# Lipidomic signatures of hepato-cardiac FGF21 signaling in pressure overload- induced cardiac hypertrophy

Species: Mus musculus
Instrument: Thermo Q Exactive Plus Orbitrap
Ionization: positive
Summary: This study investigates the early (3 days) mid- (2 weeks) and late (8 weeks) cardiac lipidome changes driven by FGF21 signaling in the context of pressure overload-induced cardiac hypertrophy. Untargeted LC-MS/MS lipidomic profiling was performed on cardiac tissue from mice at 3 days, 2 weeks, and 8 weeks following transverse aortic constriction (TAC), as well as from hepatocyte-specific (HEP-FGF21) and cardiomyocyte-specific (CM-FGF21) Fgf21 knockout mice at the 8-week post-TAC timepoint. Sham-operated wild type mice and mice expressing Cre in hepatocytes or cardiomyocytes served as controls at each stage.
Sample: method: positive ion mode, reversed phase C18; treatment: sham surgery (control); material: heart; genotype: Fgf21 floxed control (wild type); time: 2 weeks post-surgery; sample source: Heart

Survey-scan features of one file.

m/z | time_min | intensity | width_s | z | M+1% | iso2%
833.5808 | 8.40 | 4.2e5 | 13 | 3 | 106 | -
208.5222 | 8.42 | 4.7e5 | 12 | - | - | -
583.5068 | 8.42 | 4.2e5 | 7 | - | - | -
195.1391 | 8.42 | 2.2e5 | 11 | - | - | -
833.7943 | 8.43 | 7.1e5 | 6 | - | - | -
185.0569 | 8.43 | 1.7e5 | 15 | - | - | -
858.5865 | 8.45 | 4.4e5 | 16 | - | - | -
548.5397 | 8.45 | 2.3e5 | 10 | - | - | -
892.6535 | 8.47 | 5.7e5 | 22 | - | - | -
195.5456 | 8.47 | 4.6e5 | 9 | - | - | -
795.5621 | 8.47 | 3.1e5 | 20 | - | - | -
819.6116 | 8.48 | 7.4e5 | 17 | - | - | -
835.0034 | 8.48 | 3.5e5 | 12 | - | - | -
528.3076 | 8.48 | 2.5e5 | 8 | - | - | -
780.5910 | 8.51 | 5.7e5 | 11 | - | - | -
1465.1649 | 8.51 | 4.6e5 | 10 | - | - | -
1458.0868 | 8.51 | 4.3e5 | 9 | 1 | 86 | -
609.5240 | 8.51 | 4.2e5 | 10 | - | - | -
730.5401 | 8.51 | 4.2e5 | 8 | - | - | -
510.2972 | 8.51 | 2.3e5 | 10 | - | - | -
605.5498 | 8.54 | 3.6e5 | 14 | - | - | -
195.6602 | 8.54 | 3.4e5 | 10 | - | - | -
713.8320 | 8.54 | 1.5e5 | 12 | - | - | -
857.5836 | 8.58 | 1.3e6 | 17 | - | - | -
195.5465 | 8.58 | 7.3e5 | 8 | - | - | -
574.9176 | 8.58 | 5.6e5 | 9 | 2 | 51 | -
171.1488 | 8.58 | 5.4e5 | 16 | - | - | -
1478.1482 | 8.58 | 3.6e5 | 10 | 1 | 121 | -
150.1274 | 8.58 | 2.1e5 | 13 | - | - | -
1496.1026 | 8.58 | 2.0e5 | 8 | - | - | -
223.1110 | 8.58 | 1.1e5 | 7 | - | - | -
780.5528 | 8.60 | 2.0e6 | 9 | 1 | 46 | -
790.7735 | 8.60 | 5.1e5 | 12 | 1 | 80 | -
789.7655 | 8.60 | 3.8e5 | 10 | - | - | -
334.3370 | 8.60 | 2.5e5 | 29 | - | - | -
424.4867 | 8.60 | 2.2e5 | 35 | - | - | -
838.5545 | 8.60 | 1.9e5 | 8 | - | - | -
735.2177 | 8.60 | 1.8e5 | 9 | - | - | -
183.7661 | 8.60 | 1.7e5 | 8 | - | - | -
388.2533 | 8.60 | 1.3e5 | 25 | - | - | -
716.5226 | 8.60 | 1.3e5 | 20 | - | - | -
756.5505 | 8.62 | 1.8e6 | 11 | 1 | 54 | -
792.6213 | 8.62 | 3.9e5 | 12 | - | - | -
772.5237 | 8.62 | 3.3e5 | 15 | 1 | 48 | -
367.3074 | 8.62 | 2.0e5 | 4 | - | - | -
161.1070 | 8.62 | 1.6e5 | 29 | - | - | -
535.6245 | 8.62 | 1.4e5 | 9 | - | - | -
175.1226 | 8.62 | 1.3e5 | 28 | - | - | -
169.1696 | 8.65 | 1.0e6 | 15 | - | - | -
180.1379 | 8.65 | 1.6e5 | 22 | - | - | -
156.1380 | 8.65 | 1.4e5 | 8 | - | - | -
238.2273 | 8.65 | 9.6e4 | 17 | - | - | -
793.6248 | 8.67 | 3.3e5 | 7 | - | - | -
368.4242 | 8.67 | 2.4e5 | 32 | - | - | -
195.1223 | 8.67 | 2.0e5 | 20 | - | - | -
225.1310 | 8.67 | 1.8e5 | 23 | - | - | -
240.2429 | 8.67 | 1.8e5 | 20 | - | - | -
184.1805 | 8.67 | 1.4e5 | 28 | - | - | -
616.4628 | 8.67 | 1.3e5 | 12 | - | - | -
458.4714 | 8.67 | 9.1e4 | 9 | - | - | -
329.0044 | 8.67 | 8.1e4 | 19 | - | - | -
186.0578 | 8.68 | 2.9e5 | 31 | - | - | -
856.5604 | 8.68 | 2.3e5 | 13 | - | - | -
239.1484 | 8.68 | 2.2e5 | 29 | - | - | -
774.5909 | 8.68 | 1.7e5 | 17 | - | - | -
514.5339 | 8.68 | 1.6e5 | 29 | - | - | -
665.5137 | 8.68 | 1.4e5 | 6 | - | - | -
318.1904 | 8.68 | 8.2e4 | 20 | - | - | -
653.4454 | 8.68 | 7.9e4 | 6 | - | - | -
171.1852 | 8.70 | 8.7e5 | 34 | 1 | 15 | -
848.6133 | 8.70 | 4.4e5 | 17 | 1 | 62 | -
212.2117 | 8.70 | 2.5e5 | 28 | - | - | -
163.0750 | 8.70 | 2.3e5 | 34 | - | - | -
153.1383 | 8.70 | 2.3e5 | 26 | - | - | -
199.0747 | 8.70 | 2.1e5 | 14 | - | - | -
816.5906 | 8.70 | 2.0e5 | 14 | - | - | -
535.8757 | 8.70 | 1.8e5 | 6 | - | - | -
337.2728 | 8.70 | 1.6e5 | 12 | - | - | -
440.3574 | 8.70 | 1.4e5 | 26 | - | - | -
199.2087 | 8.70 | 1.0e5 | 10 | - | - | -
355.2843 | 8.70 | 9.7e4 | 10 | - | - | -
186.9789 | 8.70 | 7.3e4 | 4 | - | - | -
758.5546 | 8.72 | 3.7e5 | 8 | - | - | -
837.5462 | 8.72 | 3.4e5 | 19 | - | - | -
186.8511 | 8.72 | 1.7e5 | 12 | - | - | -
173.2009 | 8.72 | 1.5e5 | 17 | - | - | -
482.4044 | 8.72 | 1.4e5 | 25 | - | - | -
169.1696 | 8.74 | 1.1e6 | 6 | - | - | -
840.5735 | 8.74 | 9.7e5 | 20 | 1 | 52 | -
1434.0868 | 8.74 | 3.8e5 | 8 | 1 | 78 | 48
274.2733 | 8.74 | 2.7e5 | 18 | - | - | -
730.5744 | 8.74 | 2.7e5 | 10 | - | - | -
820.6435 | 8.74 | 2.0e5 | 8 | - | - | -
178.1587 | 8.74 | 1.8e5 | 20 | - | - | -
1477.0792 | 8.74 | 1.6e5 | 8 | - | - | -
346.3097 | 8.74 | 1.5e5 | 33 | - | - | -
1493.1871 | 8.74 | 1.5e5 | 8 | - | - | -
362.3683 | 8.74 | 1.4e5 | 25 | - | - | -
536.1262 | 8.74 | 1.1e5 | 12 | - | - | -
270.3148 | 8.74 | 1.1e5 | 12 | - | - | -
